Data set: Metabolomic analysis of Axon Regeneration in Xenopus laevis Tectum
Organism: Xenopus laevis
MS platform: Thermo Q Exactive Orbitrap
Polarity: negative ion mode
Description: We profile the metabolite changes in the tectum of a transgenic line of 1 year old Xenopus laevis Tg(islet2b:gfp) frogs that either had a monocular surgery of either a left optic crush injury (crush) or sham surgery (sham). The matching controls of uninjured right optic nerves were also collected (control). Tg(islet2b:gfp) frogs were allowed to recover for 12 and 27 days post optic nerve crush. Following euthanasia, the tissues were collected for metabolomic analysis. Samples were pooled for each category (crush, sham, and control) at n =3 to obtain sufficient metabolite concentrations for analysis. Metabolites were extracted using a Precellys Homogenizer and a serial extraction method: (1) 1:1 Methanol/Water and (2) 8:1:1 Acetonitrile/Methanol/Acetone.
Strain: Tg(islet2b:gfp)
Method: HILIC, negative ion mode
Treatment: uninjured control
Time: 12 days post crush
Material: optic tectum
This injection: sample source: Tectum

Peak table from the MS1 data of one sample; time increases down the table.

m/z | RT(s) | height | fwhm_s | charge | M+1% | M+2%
203.844 | 89 | 6.7e3 | 23 | - | - | -
187.855 | 89 | 6.6e3 | 19 | - | - | -
232.859 | 89 | 6.2e3 | 6 | - | - | -
136.909 | 89 | 5.6e3 | 4 | - | - | -
161.849 | 89 | 5.3e3 | 26 | - | - | -
176.836 | 89 | 5.2e3 | 14 | - | - | -
178.833 | 89 | 4.8e3 | 4 | - | - | -
332.922 | 89 | 4.3e3 | 8 | - | - | -
211.831 | 89 | 3.9e3 | 7 | - | - | -
117.019 | 89 | 3.5e3 | 7 | - | - | -
208.064 | 90 | 5.6e4 | 16 | - | - | -
224.803 | 90 | 3.8e4 | 8 | - | - | -
257.819 | 90 | 3.8e4 | 4 | - | - | -
164.004 | 90 | 3.1e4 | 30 | - | - | -
220.814 | 90 | 2.6e4 | 7 | - | - | -
168.886 | 90 | 1.8e4 | 5 | - | - | -
159.869 | 90 | 1.8e4 | 8 | - | - | -
241.758 | 90 | 1.7e4 | 6 | - | - | -
138.005 | 90 | 1.4e4 | 6 | - | - | -
243.755 | 90 | 1.1e4 | 7 | - | - | -
259.816 | 90 | 1.1e4 | 4 | - | - | -
111.019 | 90 | 9.1e3 | 4 | - | - | -
220.834 | 90 | 8.9e3 | 23 | - | - | -
298.943 | 90 | 8.3e3 | 23 | - | - | -
177.844 | 90 | 7.8e3 | 13 | - | - | -
179.841 | 90 | 7.0e3 | 5 | - | - | -
249.099 | 90 | 6.9e3 | 18 | - | - | -
263.115 | 90 | 6.8e3 | 6 | - | - | -
234.856 | 90 | 4.8e3 | 7 | - | - | -
186.864 | 90 | 4.4e3 | 13 | - | - | -
173.084 | 90 | 4.2e3 | 21 | - | - | -
82.953 | 90 | 4.1e3 | 4 | - | - | -
87.714 | 90 | 4.1e3 | 8 | - | - | -
288.087 | 90 | 4.0e3 | 9 | - | - | -
179.862 | 90 | 3.8e3 | 7 | - | - | -
116.927 | 90 | 3.7e3 | 10 | - | - | -
309.102 | 90 | 3.4e3 | 9 | - | - | -
197.812 | 92 | 1.6e4 | 15 | - | - | -
194.988 | 93 | 8.8e3 | 25 | - | - | -
178.977 | 94 | 2.8e4 | 5 | - | - | -
352.073 | 94 | 9.1e3 | 5 | - | - | -
199.800 | 96 | 6.3e3 | 5 | - | - | -
91.001 | 97 | 3.5e4 | 7 | - | - | -
170.870 | 97 | 2.7e4 | 7 | - | - | -
128.959 | 97 | 2.4e4 | 5 | - | - | -
207.918 | 97 | 2.1e4 | 4 | - | - | -
159.869 | 97 | 2.0e4 | 7 | - | - | -
158.846 | 97 | 1.8e4 | 6 | - | - | -
102.956 | 97 | 1.3e4 | 5 | - | - | -
105.959 | 97 | 9.9e3 | 21 | - | - | -
258.916 | 97 | 9.1e3 | 8 | - | - | -
235.926 | 97 | 8.8e3 | 8 | - | - | -
91.005 | 97 | 7.1e3 | 4 | - | - | -
122.893 | 97 | 6.8e3 | 8 | - | - | -
238.858 | 97 | 6.2e3 | 10 | - | - | -
203.844 | 97 | 6.2e3 | 6 | - | - | -
118.013 | 97 | 4.5e3 | 6 | - | - | -
160.022 | 97 | 4.0e3 | 8 | - | - | -
98.906 | 97 | 3.9e3 | 9 | - | - | -
179.841 | 97 | 3.5e3 | 6 | - | - | -
313.737 | 97 | 3.3e3 | 5 | - | - | -
190.928 | 98 | 6.9e4 | 4 | - | - | -
185.865 | 98 | 6.0e4 | 6 | - | - | -
212.884 | 98 | 4.6e4 | 8 | - | - | -
180.972 | 98 | 3.6e4 | 6 | - | - | -
137.008 | 98 | 1.5e4 | 5 | - | - | -
190.858 | 98 | 1.4e4 | 7 | - | - | -
305.963 | 98 | 1.1e4 | 9 | - | - | -
325.185 | 98 | 6.9e3 | 7 | - | - | -
82.953 | 98 | 6.9e3 | 7 | - | - | -
248.887 | 98 | 6.6e3 | 9 | - | - | -
264.935 | 98 | 6.1e3 | 7 | - | - | -
384.936 | 98 | 5.5e3 | 8 | - | - | -
144.894 | 98 | 5.4e3 | 5 | - | - | -
236.081 | 98 | 5.2e3 | 6 | - | - | -
311.169 | 98 | 5.0e3 | 7 | - | - | -
192.928 | 98 | 4.8e3 | 7 | - | - | -
187.866 | 98 | 4.2e3 | 6 | - | - | -
257.768 | 98 | 3.8e3 | 9 | - | - | -
145.949 | 98 | 3.7e3 | 6 | - | - | -
236.759 | 98 | 3.4e3 | 17 | - | - | -
197.804 | 99 | 1.3e4 | 6 | - | - | -
114.016 | 100 | 3.3e4 | 6 | - | - | -
257.819 | 100 | 3.3e4 | 6 | - | - | -
255.822 | 100 | 2.7e4 | 7 | - | - | -
224.803 | 100 | 2.6e4 | 3 | - | - | -
146.965 | 100 | 2.2e4 | 7 | - | - | -
259.816 | 100 | 9.1e3 | 8 | - | - | -
161.849 | 100 | 5.0e3 | 8 | - | - | -
179.841 | 100 | 4.4e3 | 5 | - | - | -
157.872 | 101 | 6.0e4 | 9 | - | - | -
139.001 | 101 | 5.3e4 | 5 | - | - | -
138.859 | 101 | 4.8e4 | 4 | - | - | -
180.899 | 101 | 3.8e4 | 4 | - | - | -
159.878 | 101 | 3.1e4 | 9 | - | - | -
107.993 | 101 | 2.9e4 | 3 | - | - | -
248.961 | 101 | 2.3e4 | 7 | - | - | -
146.938 | 101 | 2.0e4 | 7 | - | - | -
143.864 | 101 | 1.7e4 | 8 | - | - | -
186.103 | 101 | 1.7e4 | 22 | - | - | -
